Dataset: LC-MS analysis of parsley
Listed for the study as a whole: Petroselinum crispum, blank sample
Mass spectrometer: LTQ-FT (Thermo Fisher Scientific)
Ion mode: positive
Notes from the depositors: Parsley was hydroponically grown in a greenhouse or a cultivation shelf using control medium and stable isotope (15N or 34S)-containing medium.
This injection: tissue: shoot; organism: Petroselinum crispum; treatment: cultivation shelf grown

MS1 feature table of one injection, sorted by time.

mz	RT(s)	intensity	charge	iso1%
581.126	3310	1.2e5	-	-
964.824	3310	7.5e4	-	-
583.100	3310	5.7e4	-	-
1124.117	3310	4.4e4	-	-
1209.291	3310	4.0e4	-	-
560.321	3310	4.0e4	-	-
959.671	3310	3.7e4	-	-
610.564	3310	3.7e4	-	-
639.173	3310	3.7e4	-	-
597.101	3315	1.7e5	1	34
789.187	3315	1.1e5	1	39
586.105	3315	8.4e4	2	69
613.695	3315	3.0e4	-	-
831.233	3318	1.7e5	-	-
655.097	3318	1.2e5	-	-
664.291	3318	9.5e4	-	-
225.097	3323	5.9e4	-	-
593.352	3323	3.8e4	-	-
490.170	3326	1.3e5	-	-
456.280	3326	5.0e4	-	-
877.274	3326	3.6e4	-	-
677.282	3326	3.5e4	-	-
675.266	3334	1.5e5	-	-
653.164	3334	3.3e4	-	-
528.301	3339	1.7e5	-	-
488.242	3339	1.1e5	-	-
981.359	3339	9.9e4	-	-
379.232	3339	8.7e4	-	-
647.273	3339	5.5e4	-	-
832.236	3344	6.9e4	-	-
952.235	3352	2.3e5	2	98
1034.384	3352	1.1e5	-	-
418.207	3352	9.2e4	-	-
670.100	3352	4.4e4	-	-
712.134	3355	1.3e5	-	-
1271.319	3355	1.1e5	1	57
612.647	3355	8.3e4	-	-
887.262	3355	7.5e4	-	-
289.092	3355	6.8e4	-	-
617.038	3355	3.7e4	-	-
494.166	3357	1.8e5	-	-
1089.324	3357	1.3e5	-	-
1255.357	3357	8.8e4	-	-
584.261	3357	7.7e4	-	-
518.462	3357	6.2e4	-	-
1087.331	3357	6.0e4	-	-
307.102	3357	5.9e4	-	-
633.258	3357	3.5e4	-	-
923.306	3360	1.6e5	-	-
925.285	3360	1.3e5	-	-
761.232	3360	9.6e4	-	-
291.087	3360	7.3e4	-	-
662.242	3362	1.2e5	-	-
923.712	3362	1.1e5	-	-
649.210	3365	2.3e5	-	-
866.246	3365	1.6e5	1	77
615.125	3365	1.2e5	-	-
612.642	3367	1.3e5	-	-
962.248	3370	1.5e5	-	-
750.205	3370	1.4e5	-	-
147.044	3370	1.4e5	-	-
1127.642	3370	1.1e5	-	-
671.954	3370	7.4e4	-	-
843.097	3372	2.1e5	-	-
967.422	3372	1.3e5	-	-
1048.323	3372	1.2e5	-	-
1118.875	3372	5.9e4	-	-
198.185	3372	4.5e4	-	-
607.129	3375	1.8e5	-	-
562.952	3375	1.7e5	-	-
703.188	3375	1.5e5	-	-
490.171	3375	1.5e5	-	-
935.221	3375	1.2e5	-	-
582.131	3375	1.2e5	-	-
677.022	3375	1.2e5	-	-
563.832	3375	9.4e4	-	-
1122.337	3378	1.5e5	-	-
562.072	3378	1.5e5	-	-
675.751	3378	1.2e5	-	-
605.196	3378	6.8e4	-	-
517.717	3381	1.7e5	-	-
519.213	3381	1.6e5	-	-
614.741	3381	1.5e5	-	-
772.182	3381	9.9e4	-	-
518.837	3381	9.5e4	-	-
604.202	3384	1.8e5	-	-
1156.244	3384	1.2e5	-	-
959.667	3384	1.2e5	-	-
971.248	3387	1.9e5	1	73
1144.736	3387	1.9e5	-	-
625.139	3387	1.9e5	-	-
1139.259	3387	1.8e5	-	-
516.973	3387	1.5e5	-	-
359.076	3387	9.9e4	-	-
613.694	3387	8.3e4	-	-
519.117	3387	7.1e4	-	-
1396.868	3389	1.6e5	-	-
559.024	3389	4.8e4	-	-
771.177	3392	1.7e5	-	-
750.202	3392	1.2e5	-	-
1105.743	3392	6.2e4	-	-
858.189	3392	4.7e4	-	-
559.293	3392	4.0e4	-	-
1144.242	3394	2.2e5	2	94
1140.275	3394	1.2e5	-	-
1136.769	3394	7.1e4	-	-
586.104	3396	2.3e5	2	52
1155.232	3396	2.0e5	-	-
1170.180	3396	7.3e4	-	-
612.056	3399	6.4e4	-	-
613.066	3403	9.1e4	-	-
1190.421	3403	7.4e4	-	-
721.197	3405	1.4e5	-	-
309.097	3414	2.2e5	1	12
663.304	3414	1.2e5	-	-
1048.304	3414	5.0e4	-	-
565.154	3414	3.3e4	-	-
751.207	3419	8.1e4	-	-
589.155	3423	1.3e5	1	23
652.158	3423	1.1e5	1	29
465.160	3423	6.5e4	-	-
977.364	3423	4.1e4	-	-
425.109	3423	3.9e4	-	-
831.234	3423	3.7e4	-	-
1249.327	3427	4.7e4	-	-
659.272	3431	3.6e4	-	-
681.166	3435	6.0e4	1	36
803.215	3435	5.5e4	-	-
691.261	3435	2.7e4	-	-
857.249	3445	1.5e5	1	52
503.153	3450	3.6e4	-	-
835.262	3455	1.8e5	1	37
598.153	3455	2.5e4	-	-
617.186	3459	2.1e5	1	34
634.212	3459	4.4e4	-	-
863.258	3464	1.3e5	1	41
601.265	3464	1.2e5	1	36
661.247	3469	1.5e5	1	36
247.096	3469	1.2e5	-	-
819.270	3469	8.6e4	-	-
750.204	3472	4.2e4	-	-
1124.112	3472	3.5e4	-	-
963.310	3476	9.5e4	-	-
511.099	3476	8.7e4	-	-
495.126	3476	7.8e4	-	-
945.279	3476	6.6e4	-	-
777.237	3476	5.3e4	-	-
203.034	3476	3.8e4	-	-
533.296	3476	3.5e4	-	-
453.139	3479	1.0e5	-	-
335.112	3486	7.3e4	-	-
801.217	3486	5.0e4	-	-
1120.604	3486	3.7e4	-	-
748.640	3486	2.7e4	-	-
492.241	3491	2.0e5	1	26
685.283	3491	1.2e5	1	41
701.257	3491	1.1e5	1	44
679.297	3491	9.0e4	1	45
967.423	3491	3.6e4	-	-
560.324	3491	3.0e4	-	-
1117.277	3496	4.2e4	-	-
962.248	3496	2.9e4	-	-
859.263	3500	1.6e5	1	47
654.090	3500	3.2e4	-	-
977.363	3505	3.2e4	-	-
771.211	3508	9.7e4	1	47
671.400	3512	4.4e4	-	-
821.292	3512	2.3e4	-	-
634.212	3516	1.7e5	1	35
661.287	3516	1.5e5	1	38
453.139	3516	1.2e5	1	23
471.150	3516	1.2e5	1	24
677.284	3516	1.1e5	1	40
494.165	3516	7.3e4	-	-
671.108	3516	5.1e4	1	30
655.141	3516	4.0e4	-	-
324.207	3516	3.9e4	-	-
639.169	3516	3.3e4	-	-
516.975	3516	2.4e4	-	-
676.289	3520	1.3e5	-	-
781.197	3525	2.2e5	-	-
833.244	3525	5.2e4	-	-
361.185	3530	5.5e4	-	-
396.223	3530	4.2e4	-	-
659.272	3536	4.0e4	1	35
962.253	3536	2.8e4	-	-
483.222	3540	4.3e4	-	-
618.310	3540	4.3e4	-	-
845.286	3540	3.7e4	-	-
207.086	3540	2.4e4	-	-
643.276	3544	1.7e5	1	42
683.245	3544	6.9e4	-	-
522.223	3544	3.2e4	-	-
765.224	3547	2.3e5	1	35
667.272	3547	9.1e4	1	36
701.264	3547	6.4e4	1	34
843.095	3547	3.3e4	-	-
693.275	3547	2.2e4	-	-
1134.315	3552	4.5e4	-	-
627.242	3552	3.1e4	-	-
